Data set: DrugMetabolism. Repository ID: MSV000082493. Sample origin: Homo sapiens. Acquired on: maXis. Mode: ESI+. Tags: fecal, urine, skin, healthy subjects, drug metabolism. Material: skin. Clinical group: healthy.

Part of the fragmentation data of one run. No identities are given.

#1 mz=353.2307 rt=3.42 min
(99.0756, 2)
(101.0552, 2)
(141.0882, 2)
(149.0967, 3)
(165.1258, 2)
(169.8713, 3)
(175.1098, 2)
(183.1018, 3)
(185.0947, 2)
(195.1116, 2)
(210.1440, 2)
(216.0482, 2)
(232.1262, 2)
(258.1043, 2)
(271.1531, 2)
(273.1846, 2)
(320.6741, 2)
(333.2060, 2)
(334.2046, 2)
(351.1724, 5)
(351.2115, 14)
(353.2318, 100)

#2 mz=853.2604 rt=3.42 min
(89.0555, 34)
(102.0647, 37)
(117.0878, 16)
(124.0760, 18)
(133.0829, 92)
(155.0995, 50)
(168.1036, 14)
(177.1103, 100)
(221.1365, 23)
(227.7881, 15)
(238.1395, 15)
(243.1503, 25)
(256.1477, 14)
(257.8432, 13)
(265.1676, 20)
(267.1606, 21)
(353.2111, 21)
(427.2357, 15)
(850.7182, 19)
(851.2611, 15)
(851.7386, 22)
(853.2586, 52)

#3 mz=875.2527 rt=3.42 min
(80.0503, 12)
(89.0546, 53)
(102.0635, 23)
(124.0790, 11)
(133.0837, 71)
(144.0744, 13)
(146.0913, 20)
(155.0987, 36)
(161.1138, 21)
(168.1068, 20)
(175.0933, 13)
(177.1103, 98)
(178.1130, 13)
(199.1288, 21)
(221.1409, 58)
(243.1481, 12)
(254.1453, 11)
(265.1509, 16)
(309.1873, 20)
(833.2907, 12)
(873.7466, 13)
(875.2505, 100)

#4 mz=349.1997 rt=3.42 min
(119.0557, 3)
(123.0418, 5)
(135.0785, 7)
(149.1330, 4)
(155.1031, 5)
(163.0702, 4)
(173.1193, 6)
(184.9910, 4)
(235.1183, 3)
(253.0213, 5)
(268.0966, 3)
(273.1265, 4)
(284.0616, 8)
(291.1623, 7)
(295.1288, 4)
(295.2162, 3)
(311.2419, 5)
(331.1117, 5)
(347.1115, 5)
(347.1446, 17)
(347.1900, 7)
(349.1988, 100)

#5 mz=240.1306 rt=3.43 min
(105.0297, 25)
(117.0877, 12)
(163.0736, 100)
(164.0762, 10)

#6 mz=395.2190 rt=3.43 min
(85.0367, 37)
(97.0964, 8)
(102.0636, 8)
(142.1174, 8)
(155.0971, 9)
(160.9921, 12)
(164.0771, 8)
(174.0762, 8)
(185.1250, 63)
(186.1288, 9)
(210.0908, 11)
(211.0684, 8)
(258.1101, 8)
(258.1406, 11)
(259.1094, 10)
(266.0887, 15)
(277.1596, 10)
(280.1182, 8)
(297.1123, 8)
(361.2295, 12)
(393.2205, 14)
(395.2227, 100)

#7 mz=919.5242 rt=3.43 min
(87.0403, 9)
(89.0550, 14)
(102.0643, 12)
(124.0795, 17)
(133.0841, 40)
(146.0951, 13)
(155.0999, 10)
(177.1121, 8)
(190.1382, 9)
(199.1268, 13)
(212.1357, 17)
(221.1356, 28)
(243.1518, 14)
(265.1659, 23)
(281.1394, 10)
(357.2056, 10)
(471.2265, 11)
(563.1823, 8)
(679.0863, 9)
(916.7967, 9)
(918.0192, 12)
(919.5278, 100)

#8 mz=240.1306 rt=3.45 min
(105.0297, 30)
(117.0876, 11)
(163.0736, 100)
(164.0774, 11)

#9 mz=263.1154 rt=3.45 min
(261.1099, 100)
(263.1160, 27)

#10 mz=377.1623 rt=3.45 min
(197.0811, 12)
(258.1007, 100)
(259.1009, 6)
(352.0620, 3)
(375.2128, 7)

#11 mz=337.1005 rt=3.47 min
(133.0943, 2)
(162.0947, 2)
(167.0269, 2)
(169.0995, 2)
(188.0776, 3)
(191.1423, 2)
(225.0948, 2)
(236.0874, 2)
(240.1044, 2)
(241.1630, 2)
(252.0210, 2)
(265.1369, 2)
(280.1505, 2)
(285.0076, 2)
(290.2160, 2)
(303.1609, 2)
(303.1877, 2)
(311.0617, 2)
(327.1625, 2)
(335.1819, 9)
(335.2176, 11)
(337.1053, 100)

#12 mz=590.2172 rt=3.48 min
(80.0503, 32)
(87.0404, 18)
(89.0551, 72)
(102.0636, 36)
(124.0772, 48)
(131.0669, 8)
(133.0826, 100)
(144.0739, 11)
(146.0936, 26)
(155.0957, 25)
(166.0872, 11)
(168.1066, 17)
(177.1107, 57)
(188.1015, 11)
(190.1192, 11)
(199.1234, 23)
(210.1124, 9)
(221.1369, 15)
(232.1311, 6)
(243.1481, 9)
(265.1617, 17)
(349.1930, 7)

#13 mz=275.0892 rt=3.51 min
(107.0785, 6)
(141.0889, 9)
(165.0882, 6)
(169.0572, 5)
(184.8806, 4)
(189.0718, 4)
(201.9021, 7)
(221.2268, 4)
(230.1173, 12)
(239.1696, 6)
(241.1561, 5)
(252.0363, 5)
(255.1788, 5)
(256.2644, 3)
(259.0422, 6)
(263.0834, 5)
(275.0894, 100)

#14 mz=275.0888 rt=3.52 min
(95.0418, 6)
(109.0978, 5)
(147.0331, 7)
(157.0886, 6)
(161.0956, 6)
(175.0995, 5)
(179.0057, 6)
(181.1223, 6)
(184.1136, 7)
(185.0837, 6)
(190.0520, 7)
(211.0654, 8)
(217.1488, 7)
(227.1526, 7)
(235.0517, 6)
(239.1744, 7)
(240.0495, 8)
(243.0972, 6)
(245.8519, 7)
(247.1278, 6)
(254.1099, 6)
(275.0881, 100)

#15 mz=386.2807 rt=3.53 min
(81.0652, 14)
(95.0556, 9)
(123.1189, 12)
(125.0945, 12)
(136.0851, 17)
(139.1162, 9)
(149.0667, 12)
(154.1329, 9)
(182.0898, 38)
(212.1177, 10)
(239.0849, 9)
(265.1235, 9)
(287.1960, 9)
(292.1478, 9)
(293.2111, 11)
(317.1030, 10)
(327.0732, 10)
(343.1228, 9)
(352.2175, 12)
(369.1362, 9)
(372.2810, 9)
(386.2776, 100)

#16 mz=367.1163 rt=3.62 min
(143.0885, 6)
(167.1091, 11)
(169.0148, 7)
(171.0327, 9)
(175.1124, 7)
(175.1526, 7)
(179.1054, 6)
(180.1390, 8)
(193.1065, 7)
(195.0959, 6)
(209.1203, 6)
(228.1755, 7)
(237.1204, 12)
(238.1215, 8)
(260.1153, 9)
(265.9863, 6)
(275.2026, 6)
(333.1581, 10)
(365.1360, 100)
(365.1898, 24)
(365.2324, 17)
(367.1147, 57)

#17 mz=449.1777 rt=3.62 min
(81.0262, 5)
(125.0935, 4)
(133.0611, 22)
(134.0637, 5)
(139.1071, 9)
(145.0999, 6)
(153.0980, 5)
(155.1009, 4)
(193.1187, 6)
(227.1272, 8)
(241.1392, 13)
(245.1423, 9)
(321.0605, 4)
(324.1519, 4)
(351.2133, 4)
(393.1840, 5)
(411.2447, 6)
(415.1082, 4)
(416.8581, 6)
(429.2458, 16)
(447.2370, 19)
(449.1801, 100)

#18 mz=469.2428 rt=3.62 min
(86.0902, 7)
(110.0640, 7)
(155.1065, 8)
(165.1290, 8)
(187.1128, 9)
(237.1103, 8)
(244.1535, 9)
(257.0950, 8)
(261.1094, 25)
(269.1931, 7)
(285.1477, 14)
(369.1308, 8)
(371.9949, 9)
(385.1848, 8)
(411.2762, 9)
(423.2310, 13)
(455.2798, 10)
(458.0995, 8)
(466.2376, 17)
(466.3160, 8)
(467.2296, 21)
(469.2419, 100)

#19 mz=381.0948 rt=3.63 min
(115.0429, 8)
(149.0089, 8)
(205.1524, 10)
(233.0756, 44)
(234.0835, 12)
(238.9998, 9)
(240.1243, 9)
(272.2555, 8)
(273.1573, 9)
(279.1315, 10)
(291.0132, 8)
(293.1002, 10)
(297.0965, 9)
(339.1151, 8)
(340.0347, 11)
(347.9821, 8)
(362.1710, 11)
(363.1700, 11)
(363.2150, 10)
(372.1955, 16)
(379.2152, 19)
(381.0960, 100)

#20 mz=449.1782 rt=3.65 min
(111.0690, 3)
(133.1046, 3)
(193.1198, 3)
(199.1429, 3)
(208.0561, 3)
(228.1353, 5)
(241.1354, 5)
(273.0598, 4)
(277.1350, 3)
(303.0908, 3)
(331.1483, 3)
(333.0950, 6)
(334.0952, 5)
(335.0949, 3)
(403.2517, 5)
(429.2440, 4)
(431.2512, 3)
(446.2115, 3)
(447.2362, 15)
(447.2808, 10)
(447.3214, 3)
(449.1776, 100)

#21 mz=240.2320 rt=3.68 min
(105.0299, 5)
(123.0715, 2)
(125.0951, 2)
(131.0658, 2)
(143.1057, 2)
(153.0961, 2)
(163.0738, 12)
(164.0607, 2)
(164.0750, 2)
(166.1284, 2)
(177.0793, 2)
(183.1731, 2)
(183.1915, 3)
(184.1742, 2)
(187.0529, 2)
(189.1256, 2)
(193.0845, 2)
(209.0644, 2)
(217.1257, 2)
(217.2511, 2)
(224.1032, 2)
(240.2316, 100)

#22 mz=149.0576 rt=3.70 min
(84.0374, 5)
(103.0386, 8)
(105.0231, 11)
(107.0816, 5)
(112.9509, 4)
(122.0558, 8)
(149.0569, 100)

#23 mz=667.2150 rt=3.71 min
(109.0594, 12)
(177.1131, 10)
(221.1390, 12)
(227.1331, 12)
(335.1852, 16)
(337.1019, 51)
(350.2091, 10)
(351.2251, 11)
(353.1008, 100)
(353.2290, 10)
(354.1029, 43)
(355.0989, 22)
(385.2062, 11)
(409.2530, 10)
(423.1775, 12)
(423.9701, 11)
(512.0182, 10)
(620.2366, 14)
(633.3214, 12)
(664.3936, 12)
(665.3118, 11)
(665.3519, 21)

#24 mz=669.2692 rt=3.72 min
(169.1007, 9)
(193.1221, 6)
(228.1481, 6)
(237.1252, 5)
(271.1661, 5)
(313.1326, 7)
(319.1882, 4)
(337.1029, 11)
(347.1930, 7)
(353.1082, 6)
(382.7121, 5)
(400.2244, 7)
(431.2004, 5)
(447.7209, 5)
(490.2044, 5)
(549.2231, 13)
(551.2390, 7)
(609.2494, 20)
(610.2553, 5)
(667.3348, 6)
(667.3677, 6)
(669.2700, 100)

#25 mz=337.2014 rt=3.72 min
(83.0803, 9)
(99.0376, 10)
(99.0670, 9)
(121.0580, 11)
(121.0967, 10)
(140.0780, 14)
(164.9167, 10)
(177.0888, 9)
(181.0850, 9)
(192.0273, 9)
(224.1270, 10)
(225.1071, 11)
(225.1276, 16)
(232.0947, 10)
(253.0252, 11)
(257.9821, 10)
(258.0789, 11)
(304.1487, 13)
(316.1674, 12)
(335.1733, 25)
(335.2224, 54)
(337.2032, 100)

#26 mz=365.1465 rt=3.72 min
(122.0257, 18)
(123.0410, 20)
(165.0482, 18)
(167.0681, 24)
(180.9875, 18)
(191.1362, 25)
(198.0912, 18)
(207.1319, 24)
(217.0092, 16)
(231.0648, 39)
(243.1000, 17)
(251.1769, 16)
(257.1088, 20)
(265.1060, 24)
(293.1176, 16)
(305.1799, 21)
(323.1812, 19)
(335.0095, 28)
(347.2227, 26)
(349.2171, 27)
(363.1803, 33)
(363.2160, 100)

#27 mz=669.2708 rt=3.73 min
(146.0907, 4)
(149.1350, 4)
(164.9202, 4)
(166.0906, 4)
(227.1449, 4)
(337.1044, 30)
(337.1583, 5)
(337.2205, 4)
(343.1548, 4)
(353.0986, 42)
(354.1070, 9)
(355.1823, 5)
(391.2302, 5)
(489.2076, 15)
(549.2216, 10)
(550.2362, 5)
(592.4457, 4)
(609.2532, 27)
(610.2576, 17)
(656.0394, 6)
(667.3126, 5)
(669.2723, 100)

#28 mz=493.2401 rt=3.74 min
(121.0605, 6)
(151.0937, 6)
(161.1347, 6)
(181.0783, 12)
(255.1306, 7)
(265.0052, 8)
(333.1750, 7)
(337.1064, 7)
(390.7012, 7)
(397.1762, 7)
(414.1271, 6)
(431.2458, 8)
(442.2981, 6)
(454.2472, 8)
(474.1993, 6)
(474.2843, 7)
(475.3025, 7)
(483.0133, 7)
(491.2577, 16)
(491.2950, 16)
(491.3282, 11)
(493.2454, 100)

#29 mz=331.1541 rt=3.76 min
(79.0496, 10)
(87.0389, 11)
(113.0541, 9)
(123.0396, 20)
(149.0576, 86)
(155.0620, 10)
(165.0520, 61)
(166.0520, 14)
(177.0312, 9)
(195.1037, 10)
(210.1616, 13)
(215.0399, 10)
(217.0726, 11)
(255.0213, 10)
(265.1831, 10)
(275.2097, 9)
(279.2344, 14)
(285.0716, 10)
(295.2317, 12)
(329.1348, 18)
(329.1994, 9)
(331.1549, 100)

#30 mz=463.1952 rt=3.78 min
(89.0551, 3)
(166.0586, 3)
(177.1293, 3)
(181.0147, 3)
(213.1190, 3)
(225.1110, 3)
(233.0829, 6)
(243.1347, 3)
(245.0842, 4)
(276.2122, 3)
(298.9455, 3)
(308.0674, 3)
(328.1822, 4)
(343.0961, 3)
(344.0927, 4)
(363.1452, 3)
(372.2054, 3)
(391.1022, 3)
(439.8534, 3)
(461.2068, 7)
(461.2537, 13)
(463.1954, 100)

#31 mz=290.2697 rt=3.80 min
(85.0929, 8)
(140.1426, 9)
(143.0675, 7)
(147.1145, 7)
(156.0972, 9)
(160.0230, 9)
(167.0322, 8)
(193.1204, 7)
(217.1921, 7)
(219.0520, 7)
(220.0645, 10)
(242.2491, 11)
(245.9778, 9)
(247.1759, 14)
(253.2021, 8)
(254.2502, 23)
(255.1518, 9)
(281.1554, 9)
(281.1862, 7)
(282.1636, 9)
(288.3139, 9)
(290.2713, 100)

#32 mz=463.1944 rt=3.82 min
(89.0550, 4)
(105.0329, 3)
(197.1346, 4)
(216.0997, 4)
(243.1034, 3)
(250.9358, 3)
(280.2641, 3)
(280.3040, 3)
(283.1144, 3)
(307.1536, 4)
(328.0519, 3)
(343.1773, 3)
(347.1106, 5)
(348.1101, 3)
(398.3344, 4)
(422.1212, 3)
(442.1318, 4)
(443.3106, 4)
(460.3420, 5)
(461.2079, 4)
(461.2832, 15)
(463.1913, 100)

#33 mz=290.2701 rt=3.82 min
(81.0647, 5)
(85.0919, 7)
(95.0791, 8)
(97.0972, 5)
(113.0555, 6)
(123.0310, 5)
(133.1008, 5)
(138.0957, 5)
(161.0594, 6)
(185.0984, 8)
(206.0270, 6)
(224.1371, 8)
(235.2171, 6)
(236.2454, 8)
(239.1191, 5)
(242.2430, 11)
(259.0890, 5)
(259.1474, 5)
(263.1302, 5)
(273.1551, 13)
(281.0352, 5)
(290.2721, 100)

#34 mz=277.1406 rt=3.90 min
(85.0906, 4)
(95.0455, 4)
(95.0809, 9)
(121.0955, 4)
(144.0915, 4)
(153.1243, 5)
(171.1119, 4)
(177.1620, 11)
(179.1425, 5)
(184.0435, 7)
(211.2056, 13)
(212.2137, 6)
(219.1309, 9)
(221.1527, 7)
(230.9408, 6)
(233.2219, 5)
(234.9496, 4)
(237.1427, 6)
(254.0203, 5)
(255.1354, 5)
(275.2746, 16)
(277.1410, 100)

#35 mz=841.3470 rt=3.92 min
(155.0923, 3)
(197.1324, 3)
(216.1130, 3)
(221.1393, 4)
(279.1686, 4)
(339.2084, 4)
(396.2592, 4)
(433.1835, 5)
(481.2179, 4)
(568.0582, 4)
(574.0648, 4)
(602.2756, 4)
(603.2642, 4)
(640.2819, 4)
(662.2830, 4)
(672.6415, 4)
(721.3013, 8)
(722.2870, 5)
(781.3200, 23)
(782.3221, 11)
(784.3110, 4)
(841.3434, 100)

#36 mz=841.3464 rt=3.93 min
(196.1147, 1)
(221.1335, 2)
(279.1722, 3)
(293.1791, 2)
(339.1950, 3)
(369.1906, 2)
(403.2202, 1)
(427.2540, 1)
(523.3174, 2)
(527.3126, 2)
(541.2488, 2)
(601.2608, 3)
(620.2548, 1)
(635.2733, 1)
(648.7682, 1)
(721.3093, 5)
(722.3072, 2)
(781.3193, 14)
(782.3214, 5)
(783.3243, 1)
(839.3544, 1)
(841.3433, 100)

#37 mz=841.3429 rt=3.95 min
(121.1032, 2)
(221.1342, 2)
(225.1118, 2)
(279.1552, 2)
(299.1415, 2)
(334.3014, 2)
(339.1900, 3)
(355.1797, 2)
(395.1794, 2)
(399.2150, 2)
(481.2224, 2)
(482.1834, 2)
(483.3109, 2)
(601.2607, 2)
(661.2893, 2)
(721.3055, 7)
(722.3052, 2)
(730.5751, 2)
(781.3215, 15)
(782.3221, 9)
(783.3245, 2)
(841.3437, 100)

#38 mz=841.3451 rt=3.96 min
(165.0646, 2)
(221.1324, 2)
(279.1715, 2)
(297.1836, 2)
(339.1999, 2)
(391.2066, 2)
(461.2969, 2)
(601.2647, 3)
(655.2961, 2)
(661.2971, 4)
(662.4973, 2)
(721.2218, 2)
(721.3002, 7)
(722.3130, 3)
(781.3269, 20)
(782.3260, 11)
(783.3577, 2)
(838.3774, 2)
(838.4879, 2)
(839.3483, 2)
(839.4234, 2)
(841.3470, 100)

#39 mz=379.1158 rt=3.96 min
(141.0658, 6)
(159.1171, 7)
(197.0448, 6)
(197.0894, 7)
(203.1407, 12)
(203.1792, 9)
(207.0604, 6)
(221.1545, 10)
(222.1098, 6)
(223.9918, 6)
(239.1440, 6)
(247.1010, 6)
(248.0385, 6)
(249.1475, 9)
(281.1689, 10)
(295.2068, 7)
(331.1848, 7)
(343.2329, 9)
(350.9968, 7)
(364.1805, 6)
(377.1902, 8)
(379.1168, 100)

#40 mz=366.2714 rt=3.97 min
(110.0659, 49)
(133.0582, 48)
(135.0778, 72)
(138.0415, 33)
(154.0950, 32)
(156.0743, 83)
(183.0981, 31)
(193.0729, 32)
(227.1207, 36)
(227.1497, 32)
(245.1317, 34)
(251.0329, 33)
(257.9945, 33)
(261.0415, 33)
(268.1443, 51)
(280.1706, 48)
(283.1420, 34)
(321.1107, 39)
(348.2487, 56)
(355.2099, 33)
(364.2205, 44)
(366.2717, 100)

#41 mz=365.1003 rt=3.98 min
(133.0812, 42)
(156.9818, 45)
(161.0113, 45)
(170.0774, 38)
(187.8363, 29)
(191.0221, 37)
(195.0320, 34)
(200.0167, 45)
(218.9877, 36)
(219.1098, 30)
(220.1787, 34)
(249.9148, 33)
(250.1152, 47)
(251.0403, 40)
(307.1605, 32)
(308.1151, 52)
(313.0975, 33)
(329.2109, 29)
(363.1762, 62)
(363.2168, 100)
(363.2554, 32)
(363.3351, 33)

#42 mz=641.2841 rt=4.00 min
(227.1256, 19)
(233.0699, 12)
(246.0064, 10)
(294.2159, 10)
(307.1784, 9)
(337.1089, 12)
(364.0891, 9)
(367.1992, 11)
(393.2325, 12)
(418.8313, 11)
(442.1750, 11)
(453.1750, 13)
(454.1823, 26)
(467.2214, 15)
(521.1641, 11)
(535.2762, 9)
(638.4196, 14)
(639.2933, 16)
(639.3480, 11)
(639.3827, 12)
(639.4673, 13)
(641.2817, 100)

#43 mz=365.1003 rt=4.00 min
(123.1100, 1)
(125.0902, 1)
(134.9824, 2)
(153.0978, 2)
(163.1054, 2)
(180.9897, 2)
(211.0932, 3)
(237.0538, 2)
(241.0628, 2)
(241.1431, 4)
(273.1796, 1)
(274.1102, 1)
(274.1804, 2)
(284.1784, 2)
(290.1646, 1)
(299.0953, 2)
(305.2233, 1)
(348.2615, 2)
(359.1136, 1)
(363.1179, 2)
(363.2143, 6)
(365.1010, 100)

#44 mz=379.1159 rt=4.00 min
(133.0601, 7)
(149.0619, 14)
(161.1311, 12)
(168.1044, 7)
(189.1081, 8)
(191.1132, 6)
(200.1115, 6)
(202.0126, 7)
(215.1376, 7)
(236.1335, 6)
(246.1352, 8)
(274.1420, 7)
(294.1574, 6)
(301.0996, 6)
(314.1723, 8)
(335.2270, 6)
(345.0273, 6)
(362.2110, 7)
(367.0007, 6)
(377.1934, 15)
(377.2257, 15)
(379.1150, 100)

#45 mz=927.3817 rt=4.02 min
(169.0916, 1)
(209.1193, 1)
(245.1256, 1)
(298.0862, 1)
(305.1920, 3)
(367.1270, 2)
(413.2757, 1)
(437.1902, 2)
(481.2455, 1)
(497.1073, 1)
(509.2361, 2)
(606.9374, 2)
(684.3934, 1)
(693.5529, 1)
(747.3187, 3)
(748.3395, 1)
(801.7376, 1)
(807.3341, 4)
(808.3380, 2)
(867.3683, 11)
(868.3630, 5)
(927.3818, 100)

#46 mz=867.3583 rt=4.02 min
(177.1213, 3)
(178.0590, 3)
(183.1199, 3)
(297.0841, 3)
(349.2219, 3)
(393.1604, 3)
(408.2508, 4)
(437.1899, 17)
(448.7377, 4)
(453.1678, 34)
(453.2888, 4)
(454.1671, 4)
(455.1859, 4)
(455.2403, 6)
(524.2552, 3)
(553.2151, 4)
(553.3275, 3)
(799.1754, 3)
(807.3365, 15)
(808.3486, 5)
(865.3477, 4)
(867.3580, 100)

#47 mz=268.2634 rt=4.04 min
(111.1143, 3)
(114.9834, 2)
(119.0834, 2)
(121.0975, 2)
(137.0925, 2)
(149.1355, 2)
(160.9757, 2)
(167.1057, 2)
(178.0587, 3)
(185.0983, 3)
(191.0553, 2)
(195.1241, 3)
(200.0737, 2)
(205.1493, 2)
(216.1820, 2)
(222.1840, 2)
(224.0945, 2)
(230.0820, 2)
(244.0893, 2)
(249.1498, 2)
(250.1830, 2)
(268.2629, 100)

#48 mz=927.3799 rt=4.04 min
(121.0625, 2)
(219.1446, 2)
(268.2586, 2)
(388.1055, 2)
(432.2302, 2)
(437.1933, 7)
(468.2920, 2)
(500.2547, 2)
(503.2653, 2)
(506.1657, 2)
(515.3380, 2)
(545.2005, 2)
(627.2708, 2)
(747.3136, 3)
(748.3195, 4)
(807.3481, 3)
(867.3627, 18)
(868.3685, 9)
(869.3667, 3)
(869.6512, 2)
(902.5455, 3)
(927.3801, 100)

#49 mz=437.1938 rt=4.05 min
(113.0545, 3)
(121.0418, 3)
(125.0795, 3)
(181.1204, 3)
(187.0747, 3)
(217.1163, 3)
(253.1147, 3)
(283.0306, 3)
(283.0855, 3)
(293.1789, 3)
(327.1713, 3)
(334.1104, 5)
(343.2616, 3)
(345.2538, 3)
(369.1950, 4)
(377.2784, 3)
(397.1776, 3)
(422.3135, 3)
(435.1643, 5)
(435.2124, 4)
(435.2705, 11)
(437.1977, 100)

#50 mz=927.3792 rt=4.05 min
(232.9576, 2)
(247.1743, 2)
(271.0289, 2)
(439.2095, 2)
(507.2237, 2)
(567.2510, 2)
(625.1402, 2)
(627.2709, 2)
(652.1666, 2)
(687.3016, 3)
(747.3461, 2)
(807.3377, 8)
(808.3481, 4)
(823.8593, 2)
(865.5319, 2)
(867.3541, 14)
(867.4235, 2)
(868.3722, 7)
(869.3553, 3)
(870.3807, 2)
(923.8242, 2)
(927.3820, 100)

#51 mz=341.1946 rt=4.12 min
(95.0820, 3)
(161.0517, 4)
(163.0741, 11)
(172.0278, 3)
(173.0478, 4)
(189.0411, 3)
(191.1286, 4)
(227.1286, 9)
(249.2166, 3)
(269.1328, 6)
(298.2667, 3)
(305.2773, 3)
(307.2367, 3)
(313.1376, 3)
(318.1263, 3)
(325.1989, 3)
(338.8266, 3)
(339.1155, 4)
(339.1478, 3)
(339.1889, 5)
(339.2527, 29)
(341.1973, 100)

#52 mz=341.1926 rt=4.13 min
(85.0615, 3)
(95.0542, 4)
(127.1063, 4)
(133.0963, 4)
(141.1311, 3)
(163.0750, 17)
(211.1762, 4)
(214.0753, 4)
(215.1018, 3)
(217.0630, 4)
(225.1170, 4)
(235.2100, 4)
(246.0883, 4)
(248.0343, 3)
(260.1645, 4)
(285.1354, 5)
(305.1732, 5)
(325.2023, 4)
(339.1742, 4)
(339.2506, 15)
(339.2856, 6)
(341.1936, 100)

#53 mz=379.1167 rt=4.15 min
(101.0598, 4)
(111.1113, 4)
(113.0933, 8)
(131.9682, 5)
(134.0276, 5)
(155.1187, 5)
(180.0990, 4)
(193.0857, 5)
(227.1433, 5)
(229.9382, 6)
(243.0898, 5)
(290.1831, 5)
(322.1028, 4)
(329.3000, 5)
(343.2504, 5)
(357.1974, 5)
(368.1024, 5)
(368.7987, 5)
(377.0209, 4)
(377.2313, 20)
(377.3103, 7)
(379.1169, 100)

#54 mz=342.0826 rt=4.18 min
(105.0297, 77)
(106.0329, 7)
(149.0573, 100)
(150.0606, 8)
(212.9845, 4)
(238.9985, 9)
(265.0146, 14)
(267.0172, 4)
(281.0316, 5)
(283.0268, 74)
(284.0285, 11)
(285.0257, 8)
(340.1158, 4)
(342.0836, 21)

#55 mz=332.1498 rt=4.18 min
(105.0302, 7)
(149.0573, 100)
(150.0602, 8)

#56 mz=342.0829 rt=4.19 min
(105.0300, 92)
(106.0328, 6)
(149.0576, 100)
(150.0609, 11)
(200.9826, 4)
(212.9856, 4)
(220.9888, 4)
(239.0002, 16)
(265.0151, 19)
(267.0148, 3)
(281.0298, 4)
(283.0259, 88)
(284.0309, 10)
(285.0273, 10)
(342.0816, 25)

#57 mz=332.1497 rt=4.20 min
(105.0298, 10)
(149.0577, 100)
(150.0607, 13)

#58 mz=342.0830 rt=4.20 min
(105.0297, 96)
(106.0323, 6)
(149.0573, 100)
(150.0605, 11)
(163.0709, 3)
(212.9827, 4)
(220.9885, 6)
(238.9992, 12)
(265.0138, 14)
(266.0176, 3)
(267.0166, 5)
(281.0300, 4)
(283.0258, 92)
(284.0288, 14)
(285.0277, 12)
(340.1128, 5)
(340.2529, 4)
(342.0825, 23)

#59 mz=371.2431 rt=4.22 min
(83.0436, 4)
(97.1007, 4)
(105.0263, 3)
(125.0938, 9)
(127.1099, 20)
(149.0540, 19)
(171.0999, 5)
(189.0756, 4)
(189.1106, 22)
(201.1460, 5)
(203.1247, 3)
(213.1703, 3)
(227.1291, 9)
(243.1279, 3)
(268.2613, 7)
(269.2698, 4)
(289.1653, 4)
(301.0913, 4)
(319.0980, 6)
(329.1836, 5)
(369.2387, 5)
(371.2447, 100)

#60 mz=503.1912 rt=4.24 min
(99.0406, 4)
(149.0575, 100)
(150.0604, 11)
(193.0826, 18)
(194.0905, 4)
(293.1054, 7)
(337.1258, 12)
(338.1384, 3)
(501.2867, 3)

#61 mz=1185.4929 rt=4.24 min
(191.0409, 1)
(271.1472, 1)
(351.3075, 1)
(407.2375, 1)
(516.1166, 1)
(527.1888, 2)
(551.3238, 1)
(706.5051, 1)
(850.1150, 2)
(885.3775, 2)
(890.0074, 1)
(963.9031, 2)
(1014.7441, 1)
(1065.4504, 2)
(1066.4545, 2)
(1125.4730, 4)
(1126.4469, 3)
(1126.4954, 4)
(1127.4829, 1)
(1156.9261, 1)
(1183.5298, 2)
(1185.4910, 100)

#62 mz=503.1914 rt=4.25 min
(105.0297, 11)
(149.0581, 100)
(150.0603, 14)
(193.0841, 32)
(194.0880, 4)
(233.0783, 5)
(259.1302, 4)
(275.1477, 3)
(293.1076, 10)
(302.1731, 3)
(327.2348, 3)
(330.1180, 4)
(337.1309, 6)
(338.1301, 4)
(347.1591, 3)
(348.6673, 3)
(415.2156, 4)
(454.0262, 4)
(485.3367, 4)
(500.3234, 4)
(501.2812, 14)
(501.3420, 10)

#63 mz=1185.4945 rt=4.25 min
(262.1128, 2)
(299.1608, 2)
(311.1745, 2)
(503.2726, 2)
(565.2856, 1)
(615.1726, 2)
(671.4699, 2)
(829.4034, 2)
(885.3879, 2)
(945.4177, 3)
(1005.4303, 3)
(1024.9318, 2)
(1027.7930, 2)
(1065.4515, 5)
(1066.4614, 3)
(1106.4105, 1)
(1125.3937, 2)
(1125.4791, 6)
(1126.4581, 4)
(1126.5129, 5)
(1127.4731, 2)
(1185.4941, 100)
